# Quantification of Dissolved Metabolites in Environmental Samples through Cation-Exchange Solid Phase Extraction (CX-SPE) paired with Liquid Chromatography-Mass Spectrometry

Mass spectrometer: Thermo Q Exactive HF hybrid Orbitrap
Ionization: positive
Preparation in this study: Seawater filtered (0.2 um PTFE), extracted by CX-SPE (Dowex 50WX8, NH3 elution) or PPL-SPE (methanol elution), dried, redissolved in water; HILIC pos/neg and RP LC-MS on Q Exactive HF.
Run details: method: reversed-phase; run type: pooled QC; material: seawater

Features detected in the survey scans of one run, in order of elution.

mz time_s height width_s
144.004 38 4.9e5 1
137.990 38 4.8e5 1
262.933 38 5.1e5 1
145.001 38 3.6e5 1
326.924 39 4.0e5 2
350.840 39 2.6e5 2
264.886 39 1.8e5 2
352.923 39 1.7e5 1
202.959 39 1.2e5 1
176.868 39 6.0e5 2
158.938 39 5.2e5 2
157.939 39 5.1e5 2
173.916 39 4.3e5 2
186.933 39 4.0e5 2
159.936 39 3.6e5 2
192.845 39 3.3e5 2
324.928 39 3.2e5 1
290.884 39 3.0e5 1
292.881 39 2.8e5 1
214.943 39 2.6e5 2
466.757 39 2.6e5 1
311.817 39 2.6e5 1
219.891 39 2.4e5 2
348.843 39 2.3e5 1
178.865 39 2.2e5 2
274.770 39 2.2e5 1
177.946 39 1.5e5 1
174.871 39 5.9e5 2
236.823 39 5.7e5 2
372.834 39 5.5e5 2
348.746 39 5.2e5 2
314.875 39 5.0e5 2
308.763 39 4.9e5 2
370.837 39 4.8e5 2
354.738 39 4.8e5 2
250.804 39 4.8e5 2
312.879 39 4.7e5 2
142.967 39 4.6e5 2
273.856 39 4.3e5 2
248.807 39 4.2e5 2
430.793 39 3.8e5 2
277.850 39 3.5e5 2
412.696 39 3.5e5 2
344.839 39 3.4e5 2
231.875 39 3.4e5 2
526.617 39 3.2e5 2
374.831 39 3.1e5 2
310.760 39 3.0e5 2
190.848 39 3.0e5 2
460.756 39 2.9e5 2
286.880 39 2.9e5 2
334.726 39 2.7e5 1
306.766 39 2.7e5 2
432.790 39 2.6e5 2
462.753 39 2.5e5 2
291.830 39 2.5e5 1
406.705 39 2.5e5 2
332.729 39 2.5e5 2
340.873 39 2.4e5 2
366.722 39 2.3e5 2
252.801 39 2.2e5 1
223.013 39 2.1e5 2
488.751 39 2.1e5 2
346.835 39 2.1e5 2
282.915 39 2.1e5 2
200.877 39 2.1e5 2
402.797 39 2.1e5 2
390.688 39 2.0e5 1
156.954 39 1.7e5 2
288.876 39 1.7e5 2
238.821 39 1.5e5 1
398.832 39 1.5e5 1
192.881 39 1.4e5 1
336.723 39 1.3e5 1
272.795 40 5.0e5 2
330.753 40 4.9e5 1
270.798 40 4.5e5 1
260.815 40 4.4e5 2
468.658 40 4.4e5 2
296.779 40 4.1e5 2
466.661 40 3.7e5 1
390.709 40 3.1e5 1
300.817 40 2.9e5 2
424.680 40 2.7e5 1
470.655 40 2.7e5 2
290.928 40 2.6e5 2
528.614 40 2.4e5 2
222.879 40 2.4e5 2
328.756 40 2.3e5 1
524.620 40 2.3e5 2
342.842 40 2.2e5 2
221.017 40 2.1e5 2
184.899 40 2.1e5 2
142.901 40 2.0e5 2
280.838 40 1.8e5 1
392.852 40 1.8e5 2
225.996 40 1.7e5 2
414.694 40 1.7e5 1
490.748 40 1.7e5 2
488.656 40 5.8e5 1
322.811 40 5.7e5 1
382.767 40 5.5e5 1
492.650 40 4.4e5 1
326.805 40 4.3e5 1
98.919 40 4.1e5 2
388.712 40 4.0e5 1
302.814 40 3.9e5 2
360.772 40 3.4e5 1
380.770 40 3.2e5 1
222.868 40 3.1e5 1
199.997 40 3.0e5 2
242.858 40 2.8e5 1
332.751 40 2.6e5 1
274.792 40 2.6e5 1
244.855 40 2.5e5 2
448.668 40 2.5e5 1
212.839 40 2.2e5 1
426.677 40 2.2e5 1
167.967 40 2.2e5 2
214.836 40 2.1e5 1
304.811 40 2.0e5 2
362.769 40 2.0e5 1
418.731 40 1.9e5 1
450.811 40 1.9e5 1
378.834 40 1.8e5 2
232.897 40 5.6e5 1
204.957 40 5.1e5 1
248.939 40 5.0e5 2
124.897 40 4.8e5 2
278.893 40 4.8e5 1
400.828 40 4.6e5 1
252.887 40 4.5e5 1
272.944 40 4.5e5 1
284.910 40 4.2e5 2
148.935 40 4.1e5 2
220.935 40 3.7e5 1
276.934 40 3.5e5 2
268.847 40 2.7e5 1
210.888 40 2.6e5 1
210.906 40 2.2e5 1
220.945 40 1.4e5 2
280.092 41 2.0e5 3
185.115 41 1.8e5 2
396.907 41 5.4e5 1
126.895 41 4.3e5 3
174.011 41 3.4e5 3
361.912 41 3.3e5 2
133.983 41 3.2e5 2
268.874 41 3.0e5 1
129.052 41 2.7e5 2
359.916 41 2.7e5 3
194.946 41 2.2e5 4
250.051 41 1.7e5 3
169.986 41 1.3e5 3
209.052 41 5.8e5 2
353.852 41 4.5e5 2
340.917 41 4.4e5 2
283.934 41 4.3e5 2
398.864 41 4.0e5 1
323.915 41 3.9e5 1
186.036 41 3.8e5 2
381.828 41 3.6e5 2
281.939 41 3.4e5 3
294.852 41 3.3e5 1
276.906 41 3.0e5 1
414.842 41 2.8e5 1
444.894 41 2.7e5 2
296.850 41 2.5e5 2
222.941 41 2.1e5 3
861.720 41 6.0e5 1
408.892 41 5.4e5 2
515.865 41 5.3e5 1
277.098 41 5.2e5 4
140.034 41 5.0e5 2
376.142 41 4.8e5 4
419.853 41 4.8e5 2
847.743 41 4.8e5 1
368.912 41 4.3e5 2
680.815 41 3.7e5 1
584.796 41 3.3e5 2
464.808 41 3.1e5 2
693.762 41 3.1e5 1
379.830 41 3.1e5 2
381.931 41 2.9e5 1
203.053 41 2.8e5 2
538.867 41 2.7e5 2
479.889 41 2.7e5 2
499.819 41 2.7e5 2
778.739 41 2.6e5 1
453.890 41 2.6e5 2
549.785 41 2.4e5 1
416.899 41 2.3e5 2
600.843 41 2.2e5 1
578.848 41 2.1e5 1
188.035 41 2.0e5 2
791.804 41 1.6e5 1
152.029 41 1.5e5 4
353.920 41 1.5e5 2
162.020 41 1.5e5 2
139.098 41 1.5e5 1
177.025 41 1.4e5 3
394.847 42 6.0e5 2
227.114 42 5.9e5 2
479.825 42 5.9e5 2
397.909 42 5.7e5 2
536.872 42 5.4e5 2
295.894 42 5.3e5 2
696.792 42 5.2e5 2
249.898 42 5.1e5 3
312.932 42 4.8e5 3
448.874 42 4.8e5 2
619.836 42 4.7e5 2
309.870 42 4.7e5 2
278.919 42 4.4e5 2
318.949 42 4.3e5 2
465.848 42 4.2e5 2
309.934 42 4.1e5 3
423.899 42 4.0e5 2
141.066 42 3.9e5 2
346.926 42 3.8e5 1
180.087 42 3.6e5 2
504.831 42 3.5e5 2
717.056 42 3.5e5 2
425.894 42 3.5e5 2
338.921 42 3.4e5 2
139.915 42 3.3e5 2
394.911 42 3.3e5 2
125.939 42 3.3e5 2
564.867 42 3.0e5 2
431.903 42 2.9e5 2
781.769 42 2.9e5 2
194.949 42 2.9e5 2
795.775 42 2.6e5 1
529.871 42 2.6e5 2
720.783 42 2.5e5 1
282.100 42 2.3e5 1
109.971 42 2.3e5 2
866.747 42 2.3e5 1
466.805 42 2.2e5 2
380.878 42 2.2e5 1
450.083 42 2.1e5 2
210.916 42 2.1e5 2
193.941 42 2.0e5 1
593.854 42 1.9e5 2
224.113 42 1.9e5 2
296.954 42 1.8e5 1
140.038 42 1.8e5 3
154.050 42 1.8e5 1
268.980 42 1.8e5 3
706.827 42 1.7e5 2
108.964 42 1.6e5 2
191.040 42 1.6e5 2
586.854 42 1.6e5 2
627.789 42 1.5e5 1
478.097 42 1.4e5 2
614.849 42 1.4e5 2
427.880 42 1.4e5 2
501.876 42 1.3e5 2
509.847 42 1.3e5 2
146.081 42 5.8e5 2
198.124 42 5.3e5 2
649.780 42 5.1e5 2
334.875 42 4.7e5 3
164.092 42 3.8e5 2
457.834 42 3.6e5 1
802.033 42 3.3e5 2
621.849 42 2.8e5 2
252.045 42 2.7e5 3
589.808 42 2.7e5 2
168.065 42 2.6e5 2
202.107 42 2.5e5 1
119.045 42 2.5e5 2
542.811 42 2.5e5 1
227.954 42 2.4e5 5
461.120 42 2.3e5 2
103.051 42 2.1e5 2
144.066 42 2.0e5 2
158.167 42 2.0e5 1
508.877 42 2.0e5 2
298.984 42 1.9e5 2
144.063 42 1.7e5 2
210.017 42 1.6e5 3
712.767 42 1.6e5 1
887.011 42 1.3e5 1
111.056 42 5.7e5 2
252.144 42 5.5e5 2
204.087 42 4.0e5 6
134.081 42 3.8e5 2
266.123 42 3.6e5 2
113.035 42 3.5e5 2
198.085 42 2.6e5 2
133.061 42 2.5e5 2
99.056 42 2.5e5 3
222.551 42 2.4e5 5
151.062 42 2.3e5 1
445.946 42 2.2e5 1
142.098 42 2.1e5 2
374.893 42 2.0e5 2
360.969 42 2.0e5 2
206.102 42 1.9e5 2
372.856 42 1.8e5 2
90.055 42 1.8e5 2
120.102 42 1.6e5 2
222.097 42 1.5e5 5
117.066 43 4.4e5 2
271.905 43 4.2e5 3
142.939 43 3.6e5 8
275.991 43 3.0e5 3
136.047 43 2.5e5 2
90.092 43 2.4e5 2
329.057 43 1.3e5 2
525.854 43 1.1e5 1
136.971 43 1.0e5 3
191.054 43 1.0e5 2
166.107 43 2.7e5 3
164.079 43 2.7e5 2
360.150 43 2.2e5 4
164.128 43 2.2e5 2
440.877 43 2.1e5 2
291.130 43 1.9e5 4
119.084 43 1.8e5 1
126.022 43 1.5e5 2
185.201 43 1.4e5 1
133.074 43 1.1e5 2
346.009 43 9.1e4 2
317.056 43 3.6e5 4
355.900 43 3.2e5 2
147.118 43 3.2e5 2
270.922 43 2.8e5 2
371.187 43 2.7e5 4
149.023 43 1.7e5 4
134.033 43 1.6e5 2
276.975 43 1.5e5 2
97.076 44 3.8e5 4
144.078 44 2.9e5 2
235.165 44 2.8e5 2
274.090 44 1.9e5 2
94.019 44 1.7e5 6
375.037 44 1.5e5 2
262.146 44 1.1e5 2
354.012 44 1.1e5 3
313.026 44 7.1e4 2
149.060 44 6.5e4 3
128.980 44 4.3e5 5
136.022 44 4.3e5 8
345.078 44 4.0e5 5
115.076 44 3.1e5 8
94.006 44 2.3e5 6
108.045 44 2.2e5 12
122.071 44 2.1e5 2
291.044 44 2.1e5 2
109.102 44 1.4e5 10
99.092 44 9.1e4 2
226.971 44 7.6e4 2
269.062 44 5.8e5 3
254.073 44 2.9e5 2
129.091 44 2.8e5 7
170.027 44 2.2e5 59
259.005 44 2.0e5 3
218.150 44 1.8e5 2
170.079 44 1.2e5 2
255.077 44 1.2e5 1
133.052 44 1.0e5 2
164.038 44 7.8e4 2
425.127 44 6.5e4 2
124.087 45 5.6e5 5
94.025 45 4.2e5 7
97.029 45 3.8e5 5
274.122 45 3.5e5 4
215.087 45 2.6e5 178
114.067 45 2.5e5 5
113.054 45 2.2e5 5
111.081 45 1.8e5 14
298.090 45 1.6e5 2
136.039 45 1.5e5 10
180.989 45 1.3e5 2
228.092 45 1.2e5 2
232.027 45 1.2e5 3
516.011 45 1.2e5 3
134.118 45 1.1e5 2
223.094 45 1.1e5 2
184.043 45 1.0e5 4
176.128 45 7.5e4 2
153.127 45 6.6e4 2
271.058 45 6.2e4 2
252.970 45 3.1e5 3
129.102 45 2.7e5 3
234.097 45 2.0e5 5
163.001 45 1.2e5 3
152.016 45 8.9e4 10
149.035 45 6.2e4 2
174.993 45 5.1e5 5
361.016 45 3.7e5 2
131.082 45 2.2e5 4
145.086 45 1.7e5 5
498.000 45 1.1e5 2
136.043 45 1.1e5 4
230.085 45 1.0e5 11
175.050 45 7.1e4 3
217.148 45 4.4e5 2
